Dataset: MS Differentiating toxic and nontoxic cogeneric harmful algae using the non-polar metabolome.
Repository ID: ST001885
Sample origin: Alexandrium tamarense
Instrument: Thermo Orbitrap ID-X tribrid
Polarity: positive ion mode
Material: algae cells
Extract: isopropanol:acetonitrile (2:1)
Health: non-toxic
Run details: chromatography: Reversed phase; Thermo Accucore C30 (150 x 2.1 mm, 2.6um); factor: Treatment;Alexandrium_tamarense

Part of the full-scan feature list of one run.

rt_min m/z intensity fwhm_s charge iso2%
6.59 698.608 6.2e5 4 1 -
6.59 826.713 5.4e5 4 1 -
6.59 857.627 4.5e5 3 1 22
6.59 691.671 3.2e5 3 1 -
6.59 901.574 3.1e5 3 1 -
6.59 604.566 2.9e5 3 1 -
6.59 1142.787 8.4e5 3 1 -
6.59 1016.740 7.5e5 3 1 24
6.59 1090.755 5.1e5 3 1 -
6.59 944.755 5.0e5 3 1 -
6.59 804.614 4.0e5 3 1 15
6.59 998.695 3.0e5 3 1 -
6.60 986.802 2.0e6 3 1 19
6.60 916.724 1.6e6 3 1 19
6.60 1000.818 1.3e6 4 1 30
6.60 921.679 6.7e5 3 1 -
6.62 596.561 8.6e5 4 1 13
6.62 573.485 8.4e5 3 1 -
6.62 748.567 7.2e5 4 1 14
6.62 652.624 7.0e5 4 1 -
6.62 595.541 3.1e5 4 1 -
6.63 551.504 1.7e6 4 1 6
6.63 492.405 1.6e6 33 1 -
6.63 568.530 1.5e6 4 1 6
6.63 638.608 1.4e6 4 1 9
6.63 458.420 5.4e5 7 1 -
6.64 928.760 9.0e5 3 1 -
6.64 971.695 7.3e5 3 1 19
6.65 1050.833 2.5e6 3 1 26
6.65 1369.821 1.4e6 3 1 32
6.65 886.713 1.1e6 4 1 17
6.65 994.771 7.3e5 3 1 31
6.65 1403.874 5.5e5 3 1 43
6.65 1062.834 5.1e5 3 1 -
6.65 1196.927 5.0e5 5 1 40
6.65 1147.909 3.4e5 3 1 -
6.65 1404.376 3.0e5 2 2 -
6.66 1386.848 1.1e6 4 1 39
6.66 1200.901 1.1e6 4 1 39
6.66 992.755 7.3e5 4 1 17
6.66 688.609 6.5e5 3 1 29
6.66 1168.802 5.5e5 4 1 32
6.66 1076.849 3.5e5 4 1 -
6.66 902.687 3.2e5 12 - -
6.66 822.682 3.1e5 4 1 -
6.66 883.642 3.0e5 3 - -
6.67 1582.138 2.5e6 3 1 60
6.67 798.640 1.5e6 4 1 16
6.67 876.672 1.2e6 3 1 -
6.67 1144.802 1.1e6 3 1 24
6.67 1142.953 9.4e5 3 1 26
6.67 1092.771 8.7e5 4 1 -
6.67 903.563 6.8e5 3 - -
6.67 907.722 5.0e5 5 1 -
6.67 1805.202 4.4e5 2 1 -
6.67 1148.870 4.1e5 3 1 -
6.67 956.734 3.7e5 4 1 -
6.67 1805.703 3.5e5 2 2 -
6.67 1658.653 3.5e5 2 2 -
6.67 1178.847 3.2e5 2 1 -
6.68 1099.709 2.4e6 4 1 23
6.68 878.687 2.0e6 6 1 20
6.68 862.713 8.7e5 3 1 19
6.68 1275.848 3.5e5 5 1 -
6.68 1164.832 3.4e5 3 1 -
6.68 948.765 3.0e5 5 1 -
6.68 847.573 3.0e5 3 1 -
6.68 992.611 3.0e5 4 1 29
6.69 830.630 2.3e6 3 1 15
6.69 1120.769 1.3e6 3 1 -
6.69 904.703 1.1e6 4 1 -
6.69 910.713 4.6e5 8 - -
6.69 618.525 4.2e5 2 1 -
6.69 970.770 3.8e5 4 1 -
6.69 802.656 3.3e5 4 1 -
6.69 1098.755 3.2e5 3 1 -
6.69 972.729 2.9e5 4 1 -
6.70 910.692 2.1e6 3 1 -
6.70 952.739 1.9e6 3 1 21
6.70 887.616 1.3e6 3 - -
6.70 934.692 1.2e6 2 1 24
6.70 1121.691 7.9e5 4 1 22
6.70 976.739 7.9e5 2 1 -
6.70 911.617 6.8e5 3 1 -
6.70 806.687 5.8e5 3 1 -
6.70 990.754 4.4e5 3 1 -
6.70 933.671 4.1e5 2 - -
6.70 1068.771 3.6e5 3 - -
6.70 870.661 3.5e5 2 - -
6.70 1008.750 3.0e5 3 1 -
6.70 906.260 2.4e6 3 1 53
6.70 894.661 1.2e6 3 1 14
6.70 1112.870 3.3e5 4 1 -
6.71 856.645 7.7e5 4 1 -
6.71 1292.876 7.4e5 4 1 -
6.71 806.630 4.4e5 3 1 -
6.71 994.722 3.7e5 2 - -
6.71 911.717 3.4e5 6 - -
6.71 910.556 2.8e5 4 - -
6.72 1138.834 9.8e5 3 1 -
6.72 783.648 6.6e5 6 - -
6.72 1193.848 4.0e5 3 - -
6.73 1799.292 9.5e5 4 1 -
6.73 935.212 8.3e5 3 - -
6.73 920.619 5.0e5 4 - -
6.73 904.940 4.5e5 4 - -
6.73 1192.881 4.4e5 4 - -
6.73 974.673 3.8e5 6 1 -
6.73 905.929 3.2e5 4 - -
6.74 593.598 2.8e6 4 1 -
6.74 866.708 2.8e6 4 1 20
6.74 694.719 2.2e6 3 1 -
6.74 680.703 2.0e6 4 1 -
6.74 1289.865 1.7e6 4 1 33
6.74 950.802 1.7e6 3 1 19
6.74 1761.403 9.3e5 2 1 66
6.74 173.448 9.1e5 3 - -
6.74 1272.838 8.1e5 3 1 -
6.74 1003.702 7.8e5 4 1 -
6.74 1002.698 6.5e5 4 - -
6.74 1802.299 3.2e5 3 - -
6.74 1550.062 3.0e5 3 - -
6.75 1118.787 2.6e6 3 1 21
6.75 812.698 2.4e6 4 1 20
6.75 936.786 2.2e6 4 1 26
6.75 782.645 1.2e6 6 - -
6.75 1778.359 9.1e5 4 1 -
6.75 876.672 9.0e5 3 - -
6.75 1022.754 7.8e5 3 1 -
6.75 892.724 7.2e5 4 1 -
6.75 1047.818 6.2e5 4 1 -
6.75 962.802 5.5e5 3 1 -
6.75 1777.356 5.1e5 5 - -
6.75 909.551 4.6e5 4 - -
6.75 663.454 3.6e5 8 - -
6.75 784.651 3.0e5 4 - -
6.75 1816.289 2.8e5 4 - -
6.76 1150.886 9.9e5 3 1 42
6.77 910.693 2.8e6 3 1 -
6.77 1382.929 1.9e6 4 1 37
6.77 1218.860 1.4e6 3 1 27
6.77 1099.742 7.4e5 3 1 -
6.77 800.604 6.8e5 4 1 -
6.77 1828.374 3.7e5 3 - -
6.77 976.818 3.6e5 4 - -
6.77 908.732 2.9e5 4 - -
6.78 966.755 2.6e6 3 1 18
6.78 371.316 1.7e6 64 1 -
6.78 870.661 7.4e5 3 1 49
6.78 938.723 4.5e5 2 - -
6.78 1118.829 3.9e5 3 1 -
6.78 1803.263 3.6e5 2 1 -
6.79 1120.802 8.0e5 3 1 -
6.79 1332.913 4.5e5 3 - -
6.79 880.724 3.2e5 3 - -
6.79 1797.303 3.1e5 2 1 -
6.79 901.733 3.1e5 4 - -
6.79 1552.078 3.1e5 3 - -
6.80 920.677 2.7e6 4 1 25
6.80 959.687 2.3e6 4 1 21
6.80 647.459 1.3e6 3 1 -
6.80 918.740 1.0e6 4 1 18
6.80 880.703 8.7e5 10 - -
6.80 978.755 8.3e5 4 1 -
6.80 953.605 7.7e5 4 1 -
6.80 913.632 6.0e5 4 1 -
6.80 1246.849 5.6e5 3 1 -
6.80 974.723 5.6e5 4 - -
6.80 992.771 4.6e5 3 1 -
6.80 595.650 3.8e5 3 - -
6.80 1853.277 3.6e5 2 1 -
6.80 900.729 3.3e5 4 - -
6.81 914.745 2.5e6 3 1 28
6.81 944.755 1.5e6 4 1 -
6.81 1014.833 1.2e6 4 1 -
6.81 858.661 1.1e6 4 1 -
6.81 1192.932 9.2e5 3 1 44
6.81 881.706 8.9e5 4 1 -
6.81 1061.834 8.4e5 3 1 20
6.81 988.818 7.0e5 4 1 -
6.81 988.739 6.8e5 3 1 -
6.81 1171.739 5.2e5 3 1 25
6.81 1847.319 5.1e5 3 1 95
6.81 897.680 4.8e5 8 - -
6.81 974.781 2.8e5 3 - -
6.82 854.745 1.8e6 3 1 13
6.82 508.545 1.1e6 4 1 -
6.82 1028.849 7.8e5 3 1 -
6.82 917.725 6.0e5 4 1 -
6.82 856.703 5.9e5 8 1 -
6.82 847.646 1.6e6 4 1 15
6.82 906.719 1.2e6 6 1 -
6.82 950.744 1.2e6 4 1 -
6.82 680.480 4.5e5 18 - -
6.82 1214.880 4.0e5 3 1 -
6.82 975.784 3.2e5 2 1 -
6.82 848.698 3.2e5 5 - -
6.82 565.567 3.1e5 12 - -
6.83 917.579 1.9e6 4 1 26
6.83 994.771 1.7e6 4 1 25
